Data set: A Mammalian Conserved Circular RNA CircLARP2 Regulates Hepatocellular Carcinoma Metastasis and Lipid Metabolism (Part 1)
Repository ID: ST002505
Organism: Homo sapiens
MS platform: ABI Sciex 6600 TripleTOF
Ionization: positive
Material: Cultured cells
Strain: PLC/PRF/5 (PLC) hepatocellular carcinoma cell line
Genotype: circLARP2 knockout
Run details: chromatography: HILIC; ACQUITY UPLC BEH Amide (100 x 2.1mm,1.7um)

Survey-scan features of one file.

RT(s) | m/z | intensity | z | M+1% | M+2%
401 | 246.075 | 2.2e3 | - | - | -
401 | 783.377 | 2.1e3 | 3 | 119 | -
402 | 158.044 | 1.1e4 | 1 | 12 | -
402 | 220.019 | 1.1e4 | - | - | -
402 | 176.054 | 9.6e3 | - | - | -
402 | 391.190 | 8.1e3 | 1 | 25 | -
402 | 417.048 | 5.4e3 | - | - | -
402 | 242.076 | 4.3e3 | - | - | -
402 | 292.175 | 3.5e3 | - | - | -
402 | 88.038 | 3.3e3 | - | - | -
402 | 845.495 | 2.8e3 | 1 | 49 | -
402 | 403.228 | 2.5e3 | - | - | -
402 | 235.992 | 2.1e3 | - | - | -
402 | 271.032 | 7.8e3 | - | - | -
402 | 480.260 | 5.8e3 | - | - | -
402 | 373.204 | 5.5e3 | - | - | -
402 | 116.033 | 3.7e3 | - | - | -
402 | 299.084 | 3.2e3 | - | - | -
402 | 250.092 | 3.1e3 | - | - | -
402 | 266.120 | 3.1e3 | - | - | -
402 | 82.051 | 3.0e3 | - | - | -
402 | 277.040 | 2.6e3 | - | - | -
402 | 769.693 | 2.5e3 | 3 | 82 | -
402 | 862.398 | 2.4e3 | 1 | 47 | -
402 | 481.269 | 2.3e3 | - | - | -
402 | 367.195 | 2.3e3 | 1 | 28 | -
402 | 233.112 | 2.3e3 | - | - | -
403 | 429.155 | 1.9e4 | 1 | 20 | -
403 | 445.130 | 1.1e4 | 1 | 21 | -
403 | 233.075 | 7.8e3 | - | - | -
403 | 458.230 | 7.0e3 | 1 | 28 | -
403 | 603.243 | 5.9e3 | 1 | 30 | -
403 | 111.055 | 4.5e3 | - | - | -
403 | 290.133 | 4.5e3 | - | - | -
403 | 407.172 | 3.3e3 | - | - | -
404 | 313.112 | 6.6e3 | - | - | -
404 | 458.234 | 6.3e3 | - | - | -
404 | 949.434 | 3.7e3 | 1 | 46 | -
404 | 129.102 | 2.1e3 | - | - | -
405 | 387.150 | 1.2e4 | 1 | 18 | -
